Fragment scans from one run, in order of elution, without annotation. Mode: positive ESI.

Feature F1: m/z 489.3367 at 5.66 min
95.085 13
132.009 15
183.103 14
234.083 12
287.147 13
291.265 12
304.029 15
311.185 15
318.148 14
320.129 16
419.225 16
440.224 13
461.287 12
469.363 12
472.323 13
479.020 18
487.272 20
489.339 100

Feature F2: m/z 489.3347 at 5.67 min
119.087 9
153.129 10
165.091 10
226.096 8
267.182 13
268.048 8
270.139 8
280.128 10
287.130 9
289.169 9
298.072 9
301.202 8
303.237 10
355.280 9
371.235 10
402.658 9
445.681 8
489.339 100

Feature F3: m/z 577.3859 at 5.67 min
86.070 16
133.093 20
215.080 23
215.144 30
221.111 23
265.148 17
275.894 20
313.241 23
351.114 20
374.184 18
401.464 20
407.122 20
439.706 26
486.406 23
559.375 17
561.306 23
575.382 22
577.388 100

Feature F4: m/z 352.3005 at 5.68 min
99.078 29
107.065 21
133.086 23
135.109 27
137.093 22
141.161 28
167.101 21
171.000 33
191.139 25
195.125 25
239.174 24
251.094 30
333.245 20
335.243 26
335.281 100
336.287 20
337.264 26
341.170 20

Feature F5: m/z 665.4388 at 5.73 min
99.050 21
179.099 19
179.118 20
246.132 19
303.119 16
318.119 17
365.175 17
465.183 17
498.284 16
507.254 16
519.215 16
573.230 16
591.404 29
607.352 16
646.439 16
654.642 16
662.354 21
665.445 100

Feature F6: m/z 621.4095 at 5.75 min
113.094 40
205.990 57
211.184 40
233.158 52
267.165 40
279.132 51
312.177 48
336.719 48
381.275 42
397.230 49
409.666 81
428.833 51
441.332 42
450.301 42
520.331 45
558.019 49
619.326 78
619.373 100

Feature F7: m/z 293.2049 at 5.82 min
85.099 28
95.087 100
111.127 80
149.104 75
151.083 60
170.056 70
189.839 40
211.063 70
217.070 85
225.044 55
229.195 80
233.082 80
246.142 47
249.978 72
259.205 45
275.199 60
277.222 88
291.157 35

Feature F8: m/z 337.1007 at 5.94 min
94.022 13
177.108 22
190.130 7
210.241 4
221.111 10
269.083 29
277.109 19
280.164 11
293.213 14
295.091 16
310.827 23
310.883 24
318.130 8
318.201 16
318.905 14
335.175 25
335.218 19
337.105 100

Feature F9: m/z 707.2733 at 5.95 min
196.099 9
289.169 10
302.143 10
361.167 9
363.195 9
365.136 100
365.200 12
366.137 13
375.217 12
377.222 10
381.714 12
453.315 10
480.281 9
549.741 10
559.397 11
565.271 9
633.627 12
646.398 10

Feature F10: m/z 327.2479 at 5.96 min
127.153 9
163.106 7
201.100 10
223.066 11
225.184 11
252.190 8
257.096 7
285.173 11
291.017 8
293.168 8
298.890 10
299.107 9
308.161 14
308.213 10
309.231 7
311.192 9
325.231 8
327.252 100

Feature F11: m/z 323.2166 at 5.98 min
121.099 6
137.133 10
141.161 9
165.112 9
166.964 9
208.107 6
220.091 5
233.185 7
271.236 9
287.221 5
290.169 7
305.161 8
305.275 8
313.205 8
321.210 6
323.217 100

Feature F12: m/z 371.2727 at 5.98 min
123.112 9
201.041 12
231.158 8
248.236 8
268.258 8
304.174 11
307.224 8
311.203 12
329.203 11
340.229 12
341.258 11
353.210 10
355.234 10
357.098 9
361.189 12
369.189 8
369.300 13
371.276 100

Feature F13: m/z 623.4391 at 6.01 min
149.092 7
163.068 7
214.166 6
216.121 8
300.186 6
301.160 7
309.949 7
320.710 7
321.188 7
323.219 100
323.290 6
324.222 26
365.138 7
392.354 7
425.244 6
453.339 7
474.749 7
621.856 7

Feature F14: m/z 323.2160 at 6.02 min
97.098 15
121.061 9
137.100 18
151.097 15
164.156 14
201.083 15
211.079 11
225.046 12
231.221 11
263.070 13
271.115 12
295.170 12
304.852 12
305.245 7
305.269 10
321.235 14
321.684 8
323.218 100

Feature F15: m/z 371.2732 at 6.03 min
81.068 20
97.062 15
105.071 17
196.071 17
209.045 18
235.147 22
245.030 17
245.230 19
247.117 19
266.332 15
268.270 43
289.179 17
291.217 21
309.151 22
325.194 17
363.175 19
369.227 15
371.274 100

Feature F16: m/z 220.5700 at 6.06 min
105.035 100
121.099 22
160.997 24
166.977 26
167.024 15
168.000 32
178.977 27
179.003 20
197.015 25
209.068 37
213.814 12
215.022 25
216.027 11
219.070 29

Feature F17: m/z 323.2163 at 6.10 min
225.136 7
227.050 9
241.908 9
247.086 8
248.943 4
295.092 10
301.174 5
317.218 11
321.178 13
323.219 100

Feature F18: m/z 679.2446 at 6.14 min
109.104 15
119.082 12
153.042 13
253.171 15
274.992 13
332.181 17
333.209 13
336.216 16
337.105 73
337.203 13
365.133 100
366.136 47
367.133 25
385.889 17
479.230 14
503.333 21
645.518 13
676.326 16

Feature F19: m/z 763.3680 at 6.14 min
221.054 13
282.071 15
283.112 11
321.142 19
365.138 39
373.110 13
397.857 15
418.235 11
421.230 100
422.236 21
461.163 12
517.265 11
617.375 12
624.457 14
657.973 12
658.244 15
748.635 13
757.936 11

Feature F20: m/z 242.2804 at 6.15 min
105.033 27
105.051 21
155.976 10
179.005 25
195.049 21
209.074 23
212.004 27
215.027 25
216.027 29
219.049 20
223.937 26
226.168 16
242.283 100

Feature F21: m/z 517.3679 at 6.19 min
89.057 13
111.116 14
119.084 12
136.122 12
159.098 16
177.114 11
189.131 11
209.050 11
275.791 14
277.212 14
355.155 11
404.482 15
406.672 16
409.206 12
455.199 11
462.399 11
515.224 14
517.371 100

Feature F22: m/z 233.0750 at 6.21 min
95.087 22
177.164 20
190.122 14
200.116 24
209.163 8
233.076 100

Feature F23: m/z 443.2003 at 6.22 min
115.077 18
142.939 14
155.146 13
159.078 12
163.081 13
185.100 16
253.010 13
269.210 13
275.190 13
320.853 14
351.234 16
354.661 15
377.199 13
401.173 15
419.176 13
422.203 19
437.179 14
443.204 100

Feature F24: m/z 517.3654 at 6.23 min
133.084 11
199.099 9
199.139 8
209.005 8
227.125 8
246.141 10
249.138 8
256.105 9
261.110 7
381.166 8
407.203 7
429.156 10
436.181 8
448.781 10
462.910 9
497.323 9
515.376 7
517.372 100

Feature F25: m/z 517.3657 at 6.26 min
123.082 7
124.091 8
161.099 10
173.143 7
212.004 7
227.125 7
235.148 6
292.239 8
296.181 6
350.966 9
352.792 7
387.269 7
418.672 12
431.953 8
437.155 9
507.496 9
515.284 7
517.371 100

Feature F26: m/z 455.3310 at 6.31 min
151.107 8
181.120 6
223.038 9
223.139 6
228.068 7
245.068 8
271.788 7
332.697 10
358.104 7
365.232 8
382.863 7
393.172 7
408.143 8
417.246 7
430.224 7
437.195 7
453.340 7
455.335 100

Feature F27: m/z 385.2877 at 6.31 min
81.070 6
121.101 8
213.168 9
215.167 8
231.067 7
272.872 9
292.211 7
303.189 6
308.902 6
321.196 6
333.136 8
350.081 12
351.155 6
369.159 5
369.342 5
372.115 5
383.273 9
385.293 100

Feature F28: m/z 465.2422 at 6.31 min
131.113 12
149.116 12
227.197 15
228.204 13
256.937 15
257.243 14
277.090 11
294.121 9
297.302 11
299.159 11
327.000 9
375.283 10
385.294 100
386.295 19
386.321 14
409.307 10
434.738 16
463.237 17

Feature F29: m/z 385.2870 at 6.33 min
190.949 46
211.152 81
243.155 66
244.012 68
267.169 49
273.182 51
283.095 81
299.156 95
309.217 78
311.219 49
333.704 63
351.166 76
356.189 46
363.202 71
369.151 56
370.166 46
383.206 71
383.270 100

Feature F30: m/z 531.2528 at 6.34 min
245.121 17
266.229 16
283.172 19
287.043 18
326.234 18
331.133 21
332.904 18
363.179 18
403.266 18
412.294 17
419.221 17
470.956 24
517.007 18
528.389 20
529.305 22
529.340 19
529.379 33
531.255 100

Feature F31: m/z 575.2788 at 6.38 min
99.080 7
110.869 7
139.178 7
240.084 7
257.253 6
281.135 7
319.314 7
337.238 7
343.192 6
377.160 8
421.283 7
455.337 11
460.483 8
557.002 6
573.336 8
573.401 10
573.588 7
575.284 100

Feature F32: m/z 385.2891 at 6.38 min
123.042 10
151.978 11
199.049 18
237.155 11
242.906 7
268.910 9
271.128 14
303.179 13
305.190 8
317.218 7
321.207 11
341.196 6
346.239 12
349.279 7
361.008 12
369.155 7
383.319 8
385.294 100

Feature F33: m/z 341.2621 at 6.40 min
88.941 18
117.050 17
163.073 19
199.122 16
217.050 16
226.055 20
233.057 16
252.085 15
262.992 12
277.212 20
297.299 16
299.876 16
301.157 13
311.203 19
317.168 22
320.062 12
323.198 19
341.264 100

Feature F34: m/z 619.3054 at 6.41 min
177.111 7
201.162 7
213.121 7
220.100 7
239.082 9
246.917 6
273.182 6
283.111 9
317.172 6
359.194 7
363.247 6
371.193 6
433.390 7
499.357 15
500.362 6
617.390 7
617.420 7
619.311 100

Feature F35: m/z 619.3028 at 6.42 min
80.088 7
117.087 8
195.057 8
195.127 9
199.089 9
269.936 10
281.108 7
338.109 14
357.287 8
394.278 8
411.978 8
499.354 37
500.366 14
551.292 8
558.036 8
600.832 8
617.352 8
619.308 100

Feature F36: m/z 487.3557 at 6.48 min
111.114 10
133.083 25
162.840 13
229.147 11
259.160 15
267.140 15
289.183 11
365.133 14
382.182 15
407.336 14
411.114 11
430.096 11
446.746 12
464.265 12
469.345 12
479.444 13
485.347 14
487.360 100

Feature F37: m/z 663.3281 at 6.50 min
133.082 15
223.112 18
283.108 14
292.994 17
315.213 16
349.213 14
366.256 17
373.683 17
407.170 20
436.118 15
437.188 14
451.167 15
539.396 20
543.381 17
598.467 19
626.140 14
661.449 20
663.337 100

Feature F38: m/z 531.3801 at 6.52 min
179.110 4
201.148 5
207.057 4
216.062 4
227.136 4
233.083 5
250.910 4
257.179 4
347.188 4
413.264 7
462.879 6
506.035 4
507.483 6
509.216 4
525.285 5
528.466 5
529.372 13
531.387 100

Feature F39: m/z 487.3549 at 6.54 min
133.084 5
191.183 5
233.054 4
236.208 5
249.112 8
273.106 4
281.255 5
283.155 5
306.181 7
357.155 5
359.031 5
365.197 5
388.686 5
424.345 5
439.376 5
485.257 5
485.348 19
487.360 100

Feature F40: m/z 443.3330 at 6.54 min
101.070 5
111.078 8
133.102 6
142.939 6
193.090 8
202.152 6
207.022 6
212.018 8
243.058 6
273.178 6
299.083 6
351.225 9
358.202 7
385.739 7
386.080 7
431.224 8
441.325 8
443.334 100

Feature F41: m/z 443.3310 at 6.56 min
102.080 5
133.086 4
172.014 5
189.167 5
225.160 5
237.158 6
239.168 5
277.096 6
303.178 5
312.267 6
376.197 4
377.202 4
382.068 5
402.222 5
409.782 5
441.264 6
441.329 4
443.333 100

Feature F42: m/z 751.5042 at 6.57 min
133.086 60
150.044 55
163.073 67
197.185 86
217.170 76
286.068 67
305.137 62
327.064 81
361.344 81
398.850 67
453.780 100
463.281 76
507.702 55
671.496 57
672.565 64
675.367 60
749.456 100
749.496 86

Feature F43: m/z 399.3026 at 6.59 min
99.114 11
133.089 12
137.058 11
175.147 10
195.032 10
243.070 10
337.076 10
344.883 9
346.023 9
356.158 10
362.310 14
371.787 10
380.205 14
380.889 10
390.876 9
397.241 10
397.320 14
399.307 100

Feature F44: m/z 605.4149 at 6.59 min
173.087 5
175.084 3
181.109 5
261.048 3
263.157 4
283.048 4
288.207 3
288.928 3
325.176 4
349.169 3
435.145 4
468.996 3
545.299 4
584.874 3
591.263 4
597.882 3
602.487 3
605.423 100

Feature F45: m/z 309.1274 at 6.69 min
83.087 12
97.066 12
107.083 15
130.048 16
179.107 14
190.091 16
199.147 18
219.220 11
230.894 9
237.219 12
291.159 11
307.238 8
309.130 100

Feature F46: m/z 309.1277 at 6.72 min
89.051 82
187.110 49
224.097 59
237.225 49
243.123 31
269.923 100
284.934 72
299.083 82
307.256 36

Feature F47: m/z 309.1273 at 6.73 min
135.118 12
169.019 12
183.076 9
218.867 12
225.020 6
250.154 11
267.143 15
299.173 11
307.221 11
309.129 100

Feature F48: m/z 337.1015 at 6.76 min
173.098 30
191.045 24
223.082 13
231.955 15
249.943 14
286.105 19
293.214 19
294.018 13
303.168 20
327.198 22
335.175 44
337.104 100

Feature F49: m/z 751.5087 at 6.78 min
137.133 11
185.884 7
233.012 5
283.145 6
338.233 5
348.228 6
351.271 7
385.176 7
387.181 5
427.152 5
455.127 6
496.751 6
688.264 7
707.487 6
713.453 5
747.162 8
747.925 5
751.515 100

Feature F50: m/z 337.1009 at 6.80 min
185.008 14
217.035 22
220.106 15
255.143 32
297.144 14
303.227 9
305.931 18
327.187 25
335.259 46
337.103 100

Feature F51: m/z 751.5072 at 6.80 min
177.114 58
227.116 58
268.016 72
289.176 97
326.759 72
343.074 64
353.053 58
355.302 72
385.267 72
390.853 72
425.212 81
480.303 83
533.147 58
607.494 69
731.551 58
733.411 64
735.353 58
749.429 100

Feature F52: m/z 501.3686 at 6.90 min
306.816 12
315.093 9
321.088 21
335.222 20
358.134 11
363.038 12
385.278 10
387.800 14
405.825 14
428.305 14
429.253 12
443.711 17
464.066 16
480.062 14
484.768 12
487.170 15
493.343 19
501.374 100

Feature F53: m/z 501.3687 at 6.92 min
97.082 8
133.091 7
169.107 8
207.108 9
220.032 6
226.929 8
281.037 6
290.077 7
319.812 7
354.818 9
379.360 6
385.173 7
385.243 7
416.940 6
427.362 6
435.236 11
498.492 10
501.373 100

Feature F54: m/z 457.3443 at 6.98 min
109.009 24
166.091 23
186.128 18
217.085 31
227.038 17
228.102 19
269.178 18
283.123 16
285.180 14
295.010 24
297.007 23
301.105 17
311.028 17
316.775 19
365.210 18
370.814 14
393.259 14
457.348 100

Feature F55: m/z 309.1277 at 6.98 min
99.084 53
111.041 71
204.239 31
205.199 100
249.145 47
258.725 13
267.153 51
273.103 42
285.174 36
303.193 56
304.189 53
307.230 58

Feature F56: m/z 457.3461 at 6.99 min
217.097 13
221.153 10
271.201 12
313.213 12
322.257 11
337.140 10
359.240 14
374.223 14
378.787 11
383.257 9
387.229 11
403.310 10
411.147 11
422.781 13
429.065 14
445.913 15
453.345 10
457.351 100

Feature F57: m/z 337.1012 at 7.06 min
85.968 4
157.007 4
168.075 20
309.179 15
315.885 22
335.182 14
335.250 18
337.105 100

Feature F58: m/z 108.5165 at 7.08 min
74.938 25
86.505 38
91.502 28
99.512 100
100.507 37
100.960 23
108.519 27

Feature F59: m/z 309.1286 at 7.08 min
93.071 6
95.083 6
105.030 5
169.999 5
171.138 5
187.099 5
189.167 3
202.880 8
262.231 7
275.269 4
276.076 6
282.934 4
288.079 5
298.175 6
307.165 4
307.218 6
307.255 7
309.131 100

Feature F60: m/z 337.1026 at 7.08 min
97.049 12
112.074 3
167.011 11
311.990 15
325.863 6
325.942 9
331.891 9
335.175 9
335.248 8
337.105 100

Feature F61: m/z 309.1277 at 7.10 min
95.083 7
187.004 7
211.132 5
230.868 7
247.049 9
249.104 5
273.258 9
274.154 5
291.929 8
307.190 7
307.263 5
309.130 100

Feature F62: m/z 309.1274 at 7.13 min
176.069 6
220.907 6
237.116 7
247.086 5
253.095 5
256.809 7
304.866 7
309.130 100

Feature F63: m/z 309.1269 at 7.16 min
153.020 10
170.998 11
189.011 11
211.172 6
227.125 4
236.876 11
250.145 5
264.898 6
267.120 10
287.863 6
291.238 6
293.179 8
307.158 8
307.217 5
307.245 5
309.130 100

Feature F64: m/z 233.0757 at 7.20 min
78.985 21
91.964 32
151.990 21
202.081 18
228.932 11
233.080 100

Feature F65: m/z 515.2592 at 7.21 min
113.977 18
133.093 23
183.103 18
220.212 18
228.131 23
239.110 21
257.074 20
257.160 20
321.225 28
331.224 25
335.128 33
339.154 25
347.192 22
435.369 22
493.955 43
499.107 27
512.151 26
515.263 100

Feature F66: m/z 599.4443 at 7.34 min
227.185 9
237.002 6
288.201 10
315.150 6
330.861 6
339.094 9
378.174 8
400.882 6
444.253 9
473.306 8
486.709 9
502.301 14
517.346 12
521.331 8
523.415 9
534.094 8
596.345 7
599.451 100

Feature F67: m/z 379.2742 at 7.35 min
170.990 73
217.038 48
217.751 100
242.850 46
254.834 42
265.261 27
299.142 46
321.238 40
325.177 12
338.219 42
350.827 33
351.121 38
361.928 46
376.197 31
377.264 42

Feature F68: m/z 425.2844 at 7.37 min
184.883 14
185.121 10
207.134 17
261.167 14
286.169 11
332.217 11
410.330 6
410.427 9
423.230 14
423.300 9
425.288 100

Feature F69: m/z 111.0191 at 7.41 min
91.952 16
98.961 38
101.951 81
102.953 59
105.896 100

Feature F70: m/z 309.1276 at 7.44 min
113.094 9
127.072 10
195.066 9
200.857 8
234.864 8
254.872 8
258.865 5
272.836 9
276.238 6
307.134 9
307.213 9
309.131 100

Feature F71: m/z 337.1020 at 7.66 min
151.149 11
266.008 4
287.259 4
291.160 17
331.811 12
337.106 100

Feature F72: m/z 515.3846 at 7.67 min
99.044 68
117.087 76
233.073 100
327.876 47
330.872 47
341.777 79
350.969 37
448.127 26
469.143 55
470.909 42
481.154 37

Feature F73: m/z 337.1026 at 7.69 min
276.874 10
335.211 10
335.240 9
337.104 100

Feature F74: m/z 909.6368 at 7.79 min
269.174 5
283.266 10
284.263 9
368.940 10
457.803 8
467.281 5
505.328 5
595.727 8
621.961 9
644.734 6
717.502 5
839.559 8
864.583 5
894.461 8
895.092 5
905.699 5
906.688 5
909.644 100

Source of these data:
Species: Homo sapiens
Instrument: maXis
Study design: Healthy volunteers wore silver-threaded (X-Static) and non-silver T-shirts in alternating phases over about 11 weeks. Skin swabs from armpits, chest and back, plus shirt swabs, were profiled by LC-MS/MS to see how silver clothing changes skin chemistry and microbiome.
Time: Week 4
Material: skin swab, upper back
Clinical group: healthy
Method: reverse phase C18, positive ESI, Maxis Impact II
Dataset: Lululemon clothes study
Keywords: clothes, beauty
Repository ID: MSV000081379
